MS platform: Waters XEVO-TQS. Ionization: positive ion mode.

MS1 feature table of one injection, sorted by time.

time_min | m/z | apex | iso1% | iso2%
1.04 | 218.345 | 2.8e6 | - | -
1.04 | 157.445 | 2.7e6 | - | -
1.04 | 86.999 | 2.6e6 | - | -
1.04 | 58.242 | 2.4e6 | - | -
1.04 | 55.937 | 2.3e6 | - | -
1.04 | 279.818 | 2.2e6 | - | -
1.04 | 73.934 | 1.9e6 | - | -
1.04 | 174.095 | 1.8e6 | - | -
1.04 | 73.869 | 1.4e6 | - | -
1.04 | 180.115 | 1.3e6 | - | -
1.07 | 117.419 | 2.6e6 | - | -
1.07 | 180.243 | 2.6e6 | - | -
1.07 | 161.735 | 2.1e6 | - | -
1.07 | 173.839 | 2.0e6 | - | -
1.07 | 214.695 | 2.0e6 | - | -
1.07 | 160.647 | 1.9e6 | - | -
1.07 | 337.383 | 1.8e6 | - | -
1.07 | 214.759 | 1.8e6 | - | -
1.07 | 337.255 | 1.7e6 | - | -
1.07 | 179.730 | 1.4e6 | - | -
1.10 | 196.444 | 2.0e6 | - | -
1.14 | 139.898 | 1.0e7 | - | -
1.14 | 139.834 | 9.3e6 | - | -
1.14 | 140.090 | 9.2e6 | - | -
1.14 | 140.154 | 7.7e6 | - | -
1.14 | 139.577 | 7.1e6 | - | -
1.14 | 155.908 | 1.4e6 | - | -
1.17 | 139.962 | 1.0e7 | - | -
1.17 | 139.642 | 1.0e7 | - | -
1.17 | 140.026 | 9.6e6 | - | -
1.17 | 139.770 | 8.9e6 | - | -
1.17 | 139.706 | 8.3e6 | - | -
1.17 | 140.346 | 5.4e6 | - | -
1.17 | 183.637 | 2.2e6 | - | -
1.17 | 163.913 | 2.0e6 | - | -
1.17 | 98.142 | 2.0e6 | - | -
1.17 | 337.447 | 1.7e6 | - | -
1.17 | 164.169 | 1.6e6 | - | -
1.17 | 214.887 | 1.4e6 | - | -
1.21 | 140.218 | 8.9e6 | - | -
1.21 | 155.780 | 1.7e6 | - | -
1.24 | 184.469 | 3.5e6 | - | -
1.24 | 183.701 | 3.3e6 | - | -
1.24 | 178.065 | 2.8e6 | - | -
1.27 | 60.804 | 6.4e6 | - | -
1.27 | 184.277 | 5.7e6 | - | -
1.27 | 196.957 | 5.2e6 | - | -
1.27 | 110.695 | 4.5e6 | - | -
1.27 | 285.709 | 3.6e6 | - | -
1.27 | 197.213 | 3.5e6 | - | -
1.27 | 177.873 | 2.8e6 | - | -
1.27 | 162.248 | 2.8e6 | - | -
1.27 | 124.720 | 2.8e6 | - | -
1.27 | 182.356 | 2.7e6 | - | -
1.27 | 177.937 | 2.3e6 | - | -
1.27 | 177.809 | 2.1e6 | - | -
1.31 | 59.844 | 3.9e7 | - | -
1.31 | 60.356 | 2.7e7 | - | -
1.31 | 58.563 | 1.3e7 | - | -
1.31 | 60.420 | 9.9e6 | - | -
1.31 | 58.499 | 8.5e6 | - | -
1.31 | 184.085 | 6.1e6 | - | -
1.31 | 184.149 | 6.1e6 | - | -
1.31 | 143.292 | 6.0e6 | - | -
1.31 | 184.021 | 5.9e6 | - | -
1.31 | 111.079 | 5.8e6 | - | -
1.31 | 110.887 | 5.8e6 | - | -
1.31 | 61.060 | 5.7e6 | - | -
1.31 | 183.957 | 5.3e6 | - | -
1.31 | 184.213 | 5.3e6 | - | -
1.31 | 142.972 | 4.7e6 | - | -
1.31 | 184.405 | 4.7e6 | - | -
1.31 | 183.829 | 4.6e6 | - | -
1.31 | 56.129 | 3.8e6 | - | -
1.31 | 110.631 | 3.8e6 | - | -
1.31 | 128.755 | 3.7e6 | - | -
1.31 | 143.420 | 3.6e6 | - | -
1.31 | 184.533 | 3.5e6 | - | -
1.31 | 149.760 | 3.3e6 | - | -
1.31 | 150.400 | 3.1e6 | - | -
1.31 | 128.819 | 2.6e6 | - | -
1.31 | 110.567 | 2.5e6 | - | -
1.31 | 61.381 | 2.5e6 | - | -
1.31 | 86.999 | 2.4e6 | - | -
1.31 | 129.459 | 2.3e6 | - | -
1.31 | 87.063 | 2.3e6 | - | -
1.31 | 143.868 | 2.2e6 | - | -
1.31 | 180.179 | 2.1e6 | - | -
1.31 | 143.676 | 1.9e6 | - | -
1.31 | 156.228 | 1.6e6 | - | -
1.34 | 60.292 | 3.3e7 | - | -
1.34 | 58.691 | 2.0e7 | - | -
1.34 | 198.942 | 5.8e6 | - | -
1.34 | 111.271 | 5.7e6 | - | -
1.34 | 110.951 | 5.6e6 | - | -
1.34 | 183.893 | 5.5e6 | - | -
1.34 | 110.759 | 5.1e6 | - | -
1.34 | 111.463 | 4.9e6 | - | -
1.34 | 60.484 | 4.8e6 | - | -
1.34 | 111.399 | 4.6e6 | - | -
1.34 | 149.952 | 3.6e6 | - | -
1.34 | 183.765 | 3.6e6 | - | -
1.34 | 197.277 | 3.4e6 | - | -
1.34 | 195.035 | 3.2e6 | - | -
1.34 | 182.292 | 3.1e6 | - | -
1.34 | 181.651 | 3.0e6 | - | -
1.34 | 128.883 | 2.8e6 | - | -
1.34 | 86.871 | 2.8e6 | - | -
1.34 | 86.935 | 2.7e6 | - | -
1.34 | 86.806 | 2.7e6 | - | -
1.34 | 195.099 | 2.5e6 | - | -
1.34 | 87.383 | 2.3e6 | - | -
1.34 | 205.089 | 2.2e6 | - | -
1.34 | 86.678 | 2.2e6 | - | -
1.34 | 144.188 | 2.2e6 | - | -
1.34 | 176.080 | 2.0e6 | - | -
1.34 | 205.025 | 2.0e6 | - | -
1.34 | 117.803 | 1.6e6 | - | -
1.34 | 205.281 | 1.6e6 | - | -
1.34 | 161.671 | 1.6e6 | - | -
1.38 | 58.883 | 2.4e7 | - | -
1.38 | 58.819 | 2.4e7 | - | -
1.38 | 59.331 | 2.1e7 | - | -
1.38 | 58.755 | 2.1e7 | - | -
1.38 | 59.395 | 1.9e7 | - | -
1.38 | 59.459 | 1.4e7 | - | -
1.38 | 110.823 | 6.9e6 | - | -
1.38 | 111.335 | 6.2e6 | - | -
1.38 | 111.143 | 6.2e6 | - | -
1.38 | 111.207 | 6.0e6 | - | -
1.38 | 181.587 | 5.8e6 | - | -
1.38 | 111.015 | 5.5e6 | - | -
1.38 | 60.676 | 5.2e6 | - | -
1.38 | 143.100 | 4.6e6 | - | -
1.38 | 55.681 | 4.3e6 | - | -
1.38 | 196.636 | 3.3e6 | - | -
1.38 | 204.129 | 3.2e6 | - | -
1.38 | 128.626 | 3.2e6 | - | -
1.38 | 129.075 | 3.1e6 | - | -
1.38 | 189.400 | 2.9e6 | - | -
1.38 | 204.705 | 2.9e6 | - | -
1.38 | 174.351 | 2.9e6 | - | -
1.38 | 184.597 | 2.8e6 | - | -
1.38 | 203.873 | 2.8e6 | - | -
1.38 | 160.711 | 2.8e6 | - | -
1.38 | 129.395 | 2.8e6 | - | -
1.38 | 222.059 | 2.6e6 | - | -
1.38 | 178.129 | 2.4e6 | - | -
1.38 | 174.415 | 2.4e6 | - | -
1.38 | 217.064 | 2.4e6 | - | -
1.38 | 155.011 | 2.3e6 | - | -
1.38 | 195.356 | 2.2e6 | - | -
1.38 | 194.907 | 2.2e6 | - | -
1.38 | 219.305 | 2.1e6 | - | -
1.38 | 216.808 | 1.8e6 | - | -
1.38 | 83.284 | 1.8e6 | - | -
1.38 | 216.872 | 1.7e6 | - | -
1.41 | 59.139 | 2.5e7 | - | -
1.41 | 59.203 | 2.4e7 | - | -
1.41 | 58.947 | 2.4e7 | - | -
1.41 | 59.075 | 2.3e7 | - | -
1.41 | 59.267 | 2.1e7 | - | -
1.41 | 181.459 | 1.2e7 | - | -
1.41 | 285.453 | 6.9e6 | - | -
1.41 | 60.996 | 6.0e6 | - | -
1.41 | 188.119 | 5.6e6 | - | -
1.41 | 199.198 | 5.5e6 | - | -
1.41 | 284.941 | 4.5e6 | - | -
1.41 | 58.370 | 4.4e6 | - | -
1.41 | 188.247 | 4.2e6 | - | -
1.41 | 58.434 | 4.0e6 | - | -
1.41 | 60.548 | 3.8e6 | - | -
1.41 | 129.139 | 3.8e6 | - | -
1.41 | 56.321 | 3.7e6 | - | -
1.41 | 204.513 | 3.6e6 | - | -
1.41 | 129.011 | 3.5e6 | - | -
1.41 | 204.321 | 3.5e6 | - | -
1.41 | 204.065 | 3.5e6 | - | -
1.41 | 143.484 | 3.4e6 | - | -
1.41 | 127.602 | 3.1e6 | - | -
1.41 | 55.616 | 3.1e6 | - | -
1.41 | 197.405 | 3.0e6 | - | -
1.41 | 189.336 | 2.7e6 | - | -
1.41 | 221.995 | 2.6e6 | - | -
1.41 | 204.385 | 2.6e6 | - | -
1.41 | 204.001 | 2.6e6 | - | -
1.41 | 178.001 | 2.5e6 | - | -
1.41 | 182.228 | 2.5e6 | - | -
1.41 | 194.971 | 2.1e6 | - | -
1.41 | 217.000 | 1.9e6 | - | -
1.41 | 144.316 | 1.7e6 | - | -
1.41 | 204.641 | 1.7e6 | - | -
1.44 | 227.374 | 8.2e6 | - | -
1.44 | 285.197 | 8.1e6 | - | -
1.44 | 227.182 | 7.6e6 | - | -
1.44 | 226.990 | 7.2e6 | - | -
1.44 | 227.438 | 6.3e6 | - | -
1.44 | 285.325 | 6.1e6 | - | -
1.44 | 188.568 | 6.1e6 | - | -
1.44 | 188.055 | 6.0e6 | - | -
1.44 | 188.440 | 5.8e6 | - | -
1.44 | 188.375 | 5.7e6 | - | -
1.44 | 188.183 | 5.2e6 | - | -
1.44 | 187.991 | 4.6e6 | - | -
1.44 | 188.311 | 4.6e6 | - | -
1.44 | 188.504 | 4.4e6 | - | -
1.44 | 125.424 | 4.3e6 | - | -
1.44 | 198.622 | 3.9e6 | - | -
1.44 | 204.577 | 3.8e6 | - | -
1.44 | 187.735 | 3.7e6 | - | -
1.44 | 188.632 | 3.7e6 | - | -
1.44 | 285.645 | 3.5e6 | - | -
1.44 | 125.296 | 3.5e6 | - | -
1.44 | 125.232 | 3.4e6 | - | -
1.44 | 188.824 | 3.2e6 | - | -
1.44 | 172.622 | 3.2e6 | - | -
1.44 | 204.257 | 3.2e6 | - | -
1.44 | 125.360 | 3.1e6 | - | -
1.44 | 188.888 | 3.1e6 | - | -
1.44 | 203.937 | 2.8e6 | - | -
1.44 | 227.694 | 2.7e6 | - | -
1.44 | 188.760 | 2.5e6 | - | -
1.44 | 217.128 | 2.4e6 | - | -
1.44 | 204.449 | 2.3e6 | - | -
1.44 | 204.961 | 2.3e6 | - | -
1.44 | 204.769 | 2.0e6 | - | -
1.44 | 194.075 | 1.6e6 | - | -
1.48 | 187.927 | 4.7e6 | - | -
1.48 | 125.168 | 4.2e6 | - | -
1.48 | 337.127 | 3.5e6 | - | -
1.48 | 125.040 | 3.3e6 | - | -
1.48 | 187.671 | 3.1e6 | - | -
1.48 | 124.784 | 3.0e6 | - | -
1.48 | 155.075 | 2.4e6 | - | -
1.51 | 140.090 | 1.1e7 | - | -
1.51 | 139.706 | 9.7e6 | - | -
1.51 | 139.898 | 8.8e6 | - | -
1.51 | 139.642 | 8.3e6 | - | -
1.51 | 140.218 | 8.0e6 | - | -
1.51 | 140.282 | 7.6e6 | - | -
1.51 | 187.863 | 4.3e6 | - | -
1.51 | 128.947 | 3.1e6 | - | -
1.51 | 124.912 | 3.0e6 | - | -
1.51 | 200.094 | 2.8e6 | - | -
1.55 | 140.026 | 9.7e6 | - | -
1.55 | 139.770 | 8.8e6 | - | -
1.55 | 139.962 | 8.7e6 | - | -
1.55 | 139.834 | 8.5e6 | - | -
1.55 | 198.557 | 3.3e6 | - | -
1.55 | 144.060 | 1.9e6 | - | -
1.58 | 140.154 | 8.1e6 | - | -
1.58 | 337.191 | 2.5e6 | - | -
1.65 | 227.118 | 1.8e7 | - | -
1.65 | 227.310 | 1.7e7 | - | -
1.65 | 227.054 | 1.6e7 | - | -
1.65 | 227.182 | 1.5e7 | - | -
1.65 | 227.246 | 1.5e7 | - | -
1.65 | 227.438 | 1.3e7 | - | -
1.65 | 226.862 | 1.2e7 | - | -
1.65 | 285.197 | 1.2e7 | - | -
1.65 | 285.453 | 1.2e7 | - | -
1.65 | 227.502 | 1.2e7 | - | -
1.65 | 285.133 | 1.1e7 | - | -
1.65 | 284.877 | 1.1e7 | - | -
1.65 | 285.325 | 1.1e7 | - | -
1.65 | 285.005 | 1.1e7 | - | -
1.65 | 285.389 | 1.1e7 | - | -
1.65 | 285.069 | 1.0e7 | - | -
1.65 | 284.813 | 1.0e7 | - | -
1.65 | 285.261 | 1.0e7 | - | -
1.65 | 226.798 | 9.3e6 | - | -
1.65 | 285.517 | 8.9e6 | - | -
1.65 | 285.645 | 8.7e6 | - | -
1.65 | 285.581 | 8.3e6 | - | -
1.65 | 139.257 | 8.0e6 | - | -
1.65 | 226.734 | 7.7e6 | - | -
1.65 | 284.941 | 7.6e6 | - | -
1.65 | 227.694 | 6.5e6 | - | -
1.65 | 285.709 | 6.5e6 | - | -
1.65 | 138.745 | 5.7e6 | - | -
1.65 | 284.749 | 5.2e6 | - | -
1.65 | 127.666 | 4.9e6 | - | -
1.65 | 227.822 | 4.0e6 | - | -
1.65 | 284.685 | 3.9e6 | - | -
1.65 | 228.270 | 2.9e6 | - | -
1.65 | 194.715 | 2.2e6 | - | -
1.68 | 60.100 | 3.6e7 | - | -
1.68 | 59.779 | 3.5e7 | - | -
1.68 | 58.883 | 3.2e7 | - | -
1.68 | 59.715 | 3.1e7 | - | -
1.68 | 58.947 | 3.0e7 | - | -
1.68 | 59.651 | 2.8e7 | - | -
1.68 | 58.691 | 2.7e7 | - | -
1.68 | 60.228 | 2.6e7 | - | -
1.68 | 59.331 | 2.5e7 | - | -
1.68 | 60.356 | 2.5e7 | - | -
1.68 | 60.292 | 2.5e7 | - | -
1.68 | 59.587 | 2.3e7 | - | -
1.68 | 59.395 | 2.1e7 | - | -
1.68 | 227.374 | 1.5e7 | - | -
1.68 | 226.990 | 1.3e7 | - | -
1.68 | 226.926 | 1.3e7 | - | -
1.68 | 60.420 | 1.2e7 | - | -
1.68 | 227.566 | 1.1e7 | - | -
1.68 | 173.134 | 1.1e7 | - | -
1.68 | 173.070 | 1.1e7 | - | -
1.68 | 173.198 | 1.1e7 | - | -
1.68 | 172.878 | 1.0e7 | - | -
1.68 | 173.391 | 9.8e6 | - | -
1.68 | 173.455 | 9.6e6 | - | -
1.68 | 172.814 | 9.3e6 | - | -
1.68 | 173.583 | 9.3e6 | - | -
1.68 | 227.630 | 9.2e6 | - | -
1.68 | 128.178 | 8.7e6 | - | -
1.68 | 226.670 | 7.3e6 | - | -
1.68 | 127.922 | 7.1e6 | - | -
1.68 | 128.434 | 6.6e6 | - | -
1.68 | 199.134 | 6.5e6 | - | -
1.68 | 128.562 | 5.2e6 | - | -
1.68 | 285.837 | 4.9e6 | - | -
1.68 | 173.711 | 4.1e6 | - | -
1.68 | 196.893 | 4.1e6 | - | -
1.68 | 125.104 | 3.9e6 | - | -
1.68 | 227.758 | 3.8e6 | - | -
1.68 | 285.773 | 3.7e6 | - | -
1.68 | 181.716 | 3.4e6 | - | -
1.68 | 111.463 | 3.3e6 | - | -
1.68 | 124.848 | 3.3e6 | - | -
1.68 | 222.187 | 3.2e6 | - | -
1.68 | 128.626 | 3.2e6 | - | -
1.68 | 129.331 | 2.7e6 | - | -
1.68 | 327.010 | 2.6e6 | - | -
1.68 | 174.287 | 2.5e6 | - | -
1.68 | 143.548 | 2.2e6 | - | -
1.68 | 124.592 | 1.9e6 | - | -
1.72 | 58.755 | 2.5e7 | - | -
1.72 | 58.627 | 2.1e7 | - | -
1.72 | 59.459 | 1.5e7 | - | -
1.72 | 128.370 | 8.4e6 | - | -
1.72 | 128.114 | 8.2e6 | - | -
1.72 | 128.242 | 7.8e6 | - | -
1.72 | 127.986 | 7.7e6 | - | -
1.72 | 127.858 | 7.0e6 | - | -
1.72 | 127.794 | 6.6e6 | - | -
1.72 | 172.750 | 6.5e6 | - | -
1.72 | 127.730 | 6.0e6 | - | -
1.72 | 199.070 | 5.8e6 | - | -
1.72 | 61.060 | 5.7e6 | - | -
1.72 | 55.809 | 4.7e6 | - | -
1.72 | 279.690 | 4.3e6 | - | -
1.72 | 196.700 | 4.1e6 | - | -
1.72 | 129.267 | 4.1e6 | - | -
1.72 | 199.326 | 4.1e6 | - | -
1.72 | 55.616 | 4.0e6 | - | -
1.72 | 150.208 | 3.4e6 | - | -
1.72 | 222.123 | 3.3e6 | - | -
1.72 | 344.747 | 2.7e6 | - | -
1.72 | 197.341 | 2.5e6 | - | -
1.72 | 138.553 | 2.5e6 | - | -
1.72 | 284.621 | 2.4e6 | - | -
1.72 | 150.464 | 1.9e6 | - | -
1.75 | 59.139 | 3.2e7 | - | -
1.75 | 59.908 | 3.1e7 | - | -
1.75 | 59.011 | 3.1e7 | - | -
1.75 | 58.819 | 2.9e7 | - | -
1.75 | 60.164 | 2.9e7 | - | -
1.75 | 59.267 | 2.8e7 | - | -
1.75 | 59.203 | 2.7e7 | - | -
1.75 | 58.563 | 1.5e7 | - | -
1.75 | 173.326 | 9.7e6 | - | -
1.75 | 173.262 | 9.5e6 | - | -
1.75 | 58.434 | 9.1e6 | - | -
1.75 | 128.050 | 8.6e6 | - | -
1.75 | 130.035 | 8.4e6 | - | -
1.75 | 130.227 | 7.6e6 | - | -
1.75 | 128.306 | 7.4e6 | - | -
1.75 | 130.292 | 7.4e6 | - | -
1.75 | 129.971 | 7.3e6 | - | -
1.75 | 130.356 | 6.9e6 | - | -
1.75 | 129.843 | 6.8e6 | - | -
1.75 | 56.001 | 6.5e6 | - | -
1.75 | 130.548 | 5.5e6 | - | -
1.75 | 130.484 | 5.2e6 | - | -
1.75 | 58.370 | 4.3e6 | - | -
1.75 | 60.484 | 4.2e6 | - | -
1.75 | 221.931 | 3.6e6 | - | -
1.75 | 56.321 | 3.6e6 | - | -
1.75 | 221.867 | 3.5e6 | - | -
1.75 | 180.307 | 3.5e6 | - | -
1.75 | 222.315 | 3.4e6 | - | -
1.75 | 149.888 | 2.6e6 | - | -
1.75 | 178.257 | 2.6e6 | - | -
1.75 | 118.124 | 2.5e6 | - | -
1.75 | 177.873 | 2.5e6 | - | -
1.78 | 179.538 | 1.7e7 | - | -
1.78 | 173.519 | 1.1e7 | - | -
1.78 | 172.942 | 1.1e7 | - | -
1.78 | 173.006 | 1.0e7 | - | -
1.78 | 199.006 | 7.3e6 | - | -
1.78 | 139.129 | 6.8e6 | - | -
